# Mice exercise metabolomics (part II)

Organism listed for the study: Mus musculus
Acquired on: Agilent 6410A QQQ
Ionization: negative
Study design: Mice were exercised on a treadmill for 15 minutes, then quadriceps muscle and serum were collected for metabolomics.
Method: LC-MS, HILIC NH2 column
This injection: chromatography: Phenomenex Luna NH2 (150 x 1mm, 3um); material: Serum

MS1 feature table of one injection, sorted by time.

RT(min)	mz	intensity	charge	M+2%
9.74	916.218	3.2e3	-	-
9.74	324.837	2.0e3	-	-
9.74	623.482	1.5e3	-	-
9.74	860.266	1.3e3	-	-
9.74	189.052	1.3e3	-	-
9.76	388.693	6.4e3	-	-
9.76	740.377	5.0e3	-	-
9.76	1001.140	4.7e3	-	-
9.76	646.468	3.8e3	-	-
9.76	966.696	2.1e3	-	-
9.76	742.373	1.9e3	-	-
9.76	626.478	1.7e3	-	-
9.76	258.996	1.3e3	-	-
9.78	647.464	6.2e3	-	-
9.78	650.460	5.7e3	-	-
9.78	131.061	4.8e3	-	-
9.78	732.391	4.2e3	-	-
9.78	1034.108	3.3e3	-	-
9.78	915.219	2.7e3	-	-
9.78	269.978	1.3e3	-	-
9.79	969.172	6.4e3	-	-
9.79	1090.057	5.2e3	-	-
9.79	591.513	3.3e3	-	-
9.79	706.413	2.8e3	-	-
9.81	624.481	4.6e3	-	-
9.81	797.329	4.4e3	-	-
9.81	879.257	2.6e3	-	-
9.81	684.427	1.8e3	-	-
9.81	710.405	1.6e3	-	-
9.81	887.242	1.5e3	-	-
9.83	674.443	6.2e3	-	-
9.83	856.273	6.2e3	-	-
9.83	96.939	5.5e3	-	-
9.83	651.458	3.4e3	1	-
9.86	682.429	4.7e3	-	-
9.86	768.352	3.9e3	-	-
9.86	858.271	3.0e3	-	-
9.86	255.235	1.4e3	-	-
9.86	132.934	1.3e3	-	-
9.88	1107.377	1.4e3	-	-
9.91	705.413	2.5e3	-	-
9.91	788.348	2.1e3	-	-
9.91	704.416	1.4e3	-	-
9.93	621.485	4.2e3	-	-
9.93	675.440	3.9e3	-	-
9.93	976.162	2.3e3	-	-
9.93	588.518	2.3e3	-	-
9.93	592.512	2.2e3	-	-
9.94	681.431	2.5e3	-	-
9.98	566.533	6.0e3	-	-
9.98	450.636	2.2e3	-	-
9.98	848.287	2.1e3	-	-
9.98	214.842	1.7e3	-	-
9.99	382.703	5.2e3	-	-
9.99	589.516	3.4e3	-	-
9.99	886.246	2.5e3	-	-
9.99	1036.106	1.4e3	-	-
9.99	1063.081	1.3e3	-	-
10.01	739.377	3.1e3	-	-
10.01	568.530	1.8e3	-	-
10.03	619.488	5.7e3	-	-
10.03	956.853	5.1e3	-	-
10.04	800.321	6.6e3	-	-
10.04	614.499	3.0e3	-	-
10.04	332.740	2.2e3	-	-
10.08	802.318	2.7e3	-	-
10.09	982.865	1.5e3	-	-
10.11	666.291	2.8e3	1	-
10.11	539.204	2.0e3	1	-
10.11	595.265	2.0e3	1	-
10.14	679.433	5.6e3	-	-
10.18	274.790	3.2e3	-	-
10.19	508.584	3.4e3	-	-
10.23	168.089	3.9e3	-	-
10.23	390.690	2.5e3	-	-
10.24	541.220	2.1e3	-	-
10.28	260.994	5.3e3	-	-
10.28	262.900	3.1e3	-	-
10.28	264.897	2.8e3	-	-
10.28	958.850	1.8e3	-	-
10.31	168.964	5.6e3	-	-
10.31	215.052	5.3e3	-	-
10.31	203.041	2.8e3	-	-
10.31	160.999	2.5e3	-	-
10.33	226.924	6.3e3	-	-
10.33	250.836	2.1e3	-	-
10.33	208.958	1.8e3	-	-
10.34	250.967	5.1e3	-	-
10.34	332.971	3.5e3	-	-
10.34	185.043	2.9e3	-	-
10.34	190.993	2.7e3	-	-
10.34	252.963	1.9e3	-	-
10.34	348.964	1.8e3	-	-
10.34	111.006	1.8e3	-	-
10.34	390.929	1.8e3	-	-
10.34	472.931	1.3e3	-	-
10.34	680.809	1.3e3	-	-
10.36	357.014	4.0e3	-	-
10.36	581.037	2.6e3	-	-
10.36	414.974	2.4e3	-	-
10.36	498.955	2.4e3	-	-
10.36	416.957	2.4e3	-	-
10.36	556.910	2.3e3	-	-
10.36	334.957	2.3e3	-	-
10.36	256.849	2.2e3	-	-
10.36	258.847	2.1e3	-	-
10.36	316.806	1.7e3	-	-
10.36	208.999	1.4e3	-	-
10.36	233.001	1.4e3	-	-
10.36	512.968	1.3e3	-	-
10.36	366.891	1.3e3	-	-
10.38	422.934	3.0e3	-	-
10.38	556.992	2.7e3	-	-
10.38	666.356	2.6e3	1	-
10.38	314.892	1.9e3	-	-
10.38	595.322	1.7e3	-	-
10.38	624.852	1.7e3	-	-
10.38	338.854	1.6e3	-	-
10.38	788.791	1.4e3	-	-
10.39	301.095	6.1e3	-	-
10.39	499.036	4.4e3	-	-
10.39	150.016	3.7e3	-	-
10.39	340.933	3.5e3	-	-
10.39	187.991	3.1e3	-	-
10.39	296.926	2.6e3	-	-
10.39	586.933	2.1e3	-	-
10.39	298.924	1.9e3	-	-
10.39	207.975	1.8e3	-	-
10.39	560.899	1.7e3	-	-
10.39	663.037	1.6e3	-	-
10.39	496.975	1.5e3	-	-
10.39	555.314	1.4e3	-	-
10.39	96.921	1.3e3	-	-
10.39	258.991	1.3e3	-	-
10.41	420.938	4.1e3	-	-
10.41	504.940	2.6e3	-	-
10.41	668.855	2.4e3	-	-
10.41	446.899	2.4e3	-	-
10.41	584.859	2.2e3	-	-
10.41	502.858	2.0e3	-	-
10.41	456.042	1.9e3	-	-
10.41	200.971	1.9e3	-	-
10.41	668.939	1.9e3	-	-
10.41	644.807	1.8e3	-	-
10.41	706.831	1.7e3	-	-
10.41	258.928	1.7e3	-	-
10.41	431.998	1.6e3	-	-
10.43	528.900	3.0e3	-	-
10.43	584.940	3.0e3	-	-
10.43	374.042	3.0e3	-	-
10.43	532.965	2.8e3	-	-
10.43	378.931	2.3e3	-	-
10.43	256.932	2.3e3	-	-
10.43	232.020	2.2e3	-	-
10.43	292.038	2.1e3	-	-
10.43	626.847	1.7e3	-	-
10.43	478.896	1.6e3	-	-
10.44	364.977	5.0e3	-	-
10.44	502.940	3.6e3	-	-
10.44	314.026	1.7e3	-	-
10.44	316.889	1.6e3	-	-
10.44	486.889	1.6e3	-	-
10.44	798.869	1.5e3	-	-
10.44	420.856	1.4e3	-	-
10.46	282.974	3.2e3	-	-
10.46	154.062	3.0e3	-	-
10.46	504.856	1.9e3	-	-
10.48	282.892	2.5e3	-	-
10.48	624.845	1.6e3	-	-
10.48	636.843	1.6e3	-	-
10.48	618.833	1.5e3	-	-
10.49	198.973	4.7e3	-	-
10.49	610.886	2.7e3	-	-
10.49	634.910	2.3e3	-	-
10.49	190.995	1.7e3	-	-
10.49	736.827	1.4e3	-	-
10.51	362.897	3.4e3	-	-
10.51	690.986	3.2e3	-	-
10.51	732.866	1.9e3	-	-
10.51	462.938	1.7e3	-	-
10.51	626.856	1.7e3	-	-
10.51	644.902	1.6e3	-	-
10.51	551.949	1.3e3	-	-
10.53	608.903	3.8e3	-	-
10.53	446.979	3.5e3	-	-
10.53	444.900	3.4e3	-	-
10.53	460.932	2.3e3	-	-
10.53	610.978	2.2e3	-	-
10.53	774.879	2.0e3	-	-
10.53	586.939	1.9e3	-	-
10.53	171.135	1.6e3	-	-
10.53	521.016	1.5e3	-	-
10.54	608.985	4.8e3	-	-
10.54	380.924	1.6e3	-	-
10.56	526.901	4.4e3	-	-
10.56	280.894	3.0e3	-	-
10.56	528.981	2.9e3	-	-
10.56	692.880	2.7e3	-	-
10.56	440.996	2.4e3	-	-
10.56	151.026	2.3e3	-	-
